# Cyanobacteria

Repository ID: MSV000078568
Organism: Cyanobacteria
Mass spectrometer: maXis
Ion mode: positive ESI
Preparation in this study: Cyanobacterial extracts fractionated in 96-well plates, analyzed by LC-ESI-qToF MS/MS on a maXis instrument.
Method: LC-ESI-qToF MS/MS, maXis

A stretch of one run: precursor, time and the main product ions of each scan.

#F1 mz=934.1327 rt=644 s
strong (>30%): 226.9506 415.1729 441.2979 471.2303 510.5560 511.5656 522.5971 527.2980
medium (5-30%): 231.1345 358.2767 508.5743 566.8897 608.8831 647.4062

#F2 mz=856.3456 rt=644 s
strong (>30%): 438.5039 441.2958
medium (5-30%): 226.9543 439.5039 442.2989
weak (<5%): 158.9682 242.2825 362.9291 430.9124 443.3018 515.9030 527.3002 566.9052 719.8538

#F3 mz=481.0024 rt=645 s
strong (>30%): 441.1111
medium (5-30%): 254.1714 442.1140 443.1123 478.1126
weak (<5%): 110.9883 155.9052 202.9451 254.0389 256.1895 345.7658 444.1078 474.0974 479.0522

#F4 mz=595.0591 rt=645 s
strong (>30%): 173.0051 186.8181 228.0370 242.8151 243.0787 282.1892 283.1929 320.7272 379.1347 388.6760 446.0851 525.0652 591.1274 592.1557

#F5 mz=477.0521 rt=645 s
strong (>30%): 137.0724 172.0418 215.0456 341.0203 363.0103 397.0555 459.0865 473.9987 474.3633 474.8922 475.0684 475.1667 475.2289 475.4761

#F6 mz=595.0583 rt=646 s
strong (>30%): 173.0104 226.8545 252.7772 320.7248 324.9258 388.6827 525.0630 592.1376
medium (5-30%): 166.9258 459.9079 526.0718 538.3697 591.1276 593.1375

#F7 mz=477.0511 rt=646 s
strong (>30%): 127.0945 150.0677 168.9785 177.0364 216.8293 270.8670 342.9928 448.2774 474.1103 474.1668 474.3055 474.8928 475.1140 475.3071

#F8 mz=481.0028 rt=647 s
strong (>30%): 441.2989
medium (5-30%): 177.1115 442.3022 443.3013
weak (<5%): 122.1029 141.1330 149.0214 254.2832 256.2978 306.8851 311.2130 410.9016 478.9740 479.3661

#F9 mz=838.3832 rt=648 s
strong (>30%): 158.9642 226.9521 294.9411 362.9246 430.9134 702.8568 771.4873
medium (5-30%): 197.9784 228.9582 243.9367 441.2873 566.8894 703.8572 805.8918

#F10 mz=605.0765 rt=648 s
strong (>30%): 150.1280 158.9583 225.0818 226.9503 265.9601 362.9209 381.1527 401.9354 472.8997 493.2814 494.2843 603.3419 603.4382 603.4746

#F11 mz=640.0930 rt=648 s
strong (>30%): 169.0450 213.1419 226.9497 261.1106 265.9671 283.2604 337.1480 342.1694 432.3961 441.3041 474.9578 504.9263 629.4496 638.4627

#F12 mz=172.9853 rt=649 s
strong (>30%): 56.0046 106.9507 116.0507 116.9766 128.9614 139.9957 160.0995

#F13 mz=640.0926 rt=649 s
strong (>30%): 174.1522 175.9744 177.1354 200.9607 226.9512 243.1819 283.2580 284.2733 371.1627 580.8624 592.3007 637.3066 637.4073 638.4757

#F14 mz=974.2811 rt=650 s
strong (>30%): 226.9511 362.9164 441.3021
medium (5-30%): 294.9452 418.1874 431.9328 438.4980 498.9014 566.8975 634.8651 702.8624 838.8347 970.6950 971.6599

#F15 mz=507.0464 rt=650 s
strong (>30%): 254.2874 282.3149 441.2974 442.2987 492.5468
medium (5-30%): 253.9470 258.2786 268.3021 283.3152 304.9740 316.1620 437.2352 439.1974 499.3516

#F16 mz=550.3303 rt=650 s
strong (>30%): 254.2835 265.9926 268.2989 288.1508 425.2169 481.2617 492.5484 493.5456 534.5172
medium (5-30%): 221.1451 240.2730 503.2522 514.4939 547.3602

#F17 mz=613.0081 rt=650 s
strong (>30%): 135.0017 158.9608 183.1400 195.1018 226.9563 238.2661 283.2651 330.2297 436.9605 481.2722 545.2355 575.8321 609.3918 611.4269

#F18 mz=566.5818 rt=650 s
strong (>30%): 158.8769 226.8293 294.7785 362.7307 430.6841 564.1871
medium (5-30%): 165.0788 464.2590 546.2345 548.2382 563.0555 564.3369 564.9713 565.0673

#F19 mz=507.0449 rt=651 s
strong (>30%): 254.1473 282.1616 436.9969 441.0651 492.2810 507.0442
medium (5-30%): 256.1260 258.1418 268.1539 304.8199 370.9611 504.0371 504.2422 505.0720

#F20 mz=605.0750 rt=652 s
strong (>30%): 605.0750
medium (5-30%): 160.9723 206.9528 224.9554 225.9579 265.8151 545.0871
weak (<5%): 188.9538 320.9583 433.0220 434.0234 493.0092 602.1138 603.1169

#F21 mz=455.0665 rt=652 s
strong (>30%): 455.0640
medium (5-30%): 184.7896 239.0317 254.1459 413.0379 452.9600
weak (<5%): 172.0219 235.8707 310.1718 370.9609 412.9691 414.0004 452.0648 453.0468

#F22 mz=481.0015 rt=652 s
strong (>30%): 441.0578 442.0634 481.0014
medium (5-30%): 90.9251 171.9384 236.1213 256.1673 275.0101 334.9529 404.7618 439.0394 443.0563 478.0605 479.0129

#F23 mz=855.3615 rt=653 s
strong (>30%): 438.2643 441.0567
medium (5-30%): 158.8750 226.8286 314.9866 329.0724 439.2647 442.0619 455.0670 494.3035 511.3145 643.4434 702.4883 852.2225

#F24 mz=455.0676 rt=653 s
strong (>30%): 175.0153 222.9151 226.2539 249.9221 252.8757 254.2813 255.2899 289.2968 315.1649 377.6690 452.3045 453.2191 453.2827 453.3264

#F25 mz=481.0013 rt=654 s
strong (>30%): 441.2955 442.2928
medium (5-30%): 228.2237 315.1608 351.1808 355.2166 411.1229 412.2779 442.1338 474.8009 478.3159 479.1558 479.2616 479.4525

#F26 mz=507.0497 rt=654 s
strong (>30%): 226.9497 254.2822 268.2946 282.3149 286.3151 438.2396 441.2965 492.5450 493.5487 504.3028 505.2823 505.3433
medium (5-30%): 258.2806 437.2272

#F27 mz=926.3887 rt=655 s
strong (>30%): 494.3553 495.3565 510.3408
medium (5-30%): 226.8555 242.8229 496.3588 508.3710 509.3551 511.3476 859.1679 921.6212
weak (<5%): 272.8776 386.9225 923.2065

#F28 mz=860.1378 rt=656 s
strong (>30%): 438.3133 441.1069
medium (5-30%): 226.8537 315.0270 333.9320 388.6858 430.7338 439.3175 440.3193 442.1118 443.1047 447.7142 549.1078 790.2208

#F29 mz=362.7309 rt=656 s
strong (>30%): 158.8975 226.8556
medium (5-30%): 90.9412 129.9318 161.9424 161.9804 184.8146 226.8992 227.8638 316.0272 320.7244 360.9667 360.9968 361.0722

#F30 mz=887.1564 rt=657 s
strong (>30%): 455.1185
medium (5-30%): 216.8317 226.8554 228.8606 294.8187 375.9483 455.3126 456.1194 457.0808 464.6557 469.1042 494.3552 495.3674 887.1578
